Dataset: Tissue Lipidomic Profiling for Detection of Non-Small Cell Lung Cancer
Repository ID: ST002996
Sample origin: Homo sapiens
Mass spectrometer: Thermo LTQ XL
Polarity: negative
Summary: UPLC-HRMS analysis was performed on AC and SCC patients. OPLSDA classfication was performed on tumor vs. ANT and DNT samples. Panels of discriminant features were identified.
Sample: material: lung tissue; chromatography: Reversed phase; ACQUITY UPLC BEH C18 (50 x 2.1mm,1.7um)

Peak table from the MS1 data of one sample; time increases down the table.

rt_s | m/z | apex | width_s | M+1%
796 | 937.6597 | 1.1e5 | 21 | -
796 | 793.5938 | 8.3e4 | 7 | -
797 | 704.5604 | 5.1e5 | 17 | 41
797 | 729.6165 | 3.3e5 | 8 | 34
797 | 849.6508 | 2.9e5 | 23 | -
797 | 871.6685 | 2.7e5 | 16 | -
797 | 1184.8036 | 2.6e5 | 28 | -
797 | 645.6025 | 2.2e5 | 10 | -
797 | 802.5974 | 1.7e5 | 18 | -
797 | 207.9166 | 1.5e5 | 14 | -
797 | 165.0189 | 1.3e5 | 47 | -
797 | 764.6052 | 1.2e5 | 17 | -
797 | 721.4826 | 1.1e5 | 13 | -
797 | 297.2435 | 7.8e4 | 159 | -
797 | 913.6559 | 7.5e4 | 15 | -
797 | 112.9714 | 5.8e4 | 6 | -
798 | 112.9822 | 2.4e5 | 19 | -
798 | 592.5676 | 2.1e5 | 13 | 37
798 | 822.6363 | 1.9e5 | 18 | 63
798 | 872.6824 | 1.6e5 | 13 | -
798 | 863.6872 | 1.6e5 | 15 | 80
798 | 906.6349 | 1.2e5 | 16 | -
798 | 846.6668 | 1.1e5 | 14 | -
798 | 172.6523 | 8.7e4 | 10 | -
798 | 473.2825 | 6.0e4 | 13 | -
799 | 899.6483 | 6.2e5 | 18 | 51
799 | 756.5867 | 4.7e5 | 18 | 43
799 | 770.5716 | 2.8e5 | 21 | -
799 | 716.5587 | 1.7e5 | 16 | -
799 | 773.5369 | 1.6e5 | 9 | -
799 | 734.6314 | 1.4e5 | 9 | -
799 | 841.5787 | 9.2e4 | 20 | -
800 | 772.5126 | 6.1e5 | 13 | -
800 | 856.6083 | 5.7e5 | 23 | 64
800 | 644.5978 | 5.5e5 | 13 | -
800 | 1183.2991 | 5.4e5 | 28 | 87
800 | 1152.7643 | 4.8e5 | 43 | -
800 | 777.5626 | 4.2e5 | 26 | -
800 | 814.5608 | 3.7e5 | 41 | 47
800 | 772.5509 | 2.1e5 | 15 | -
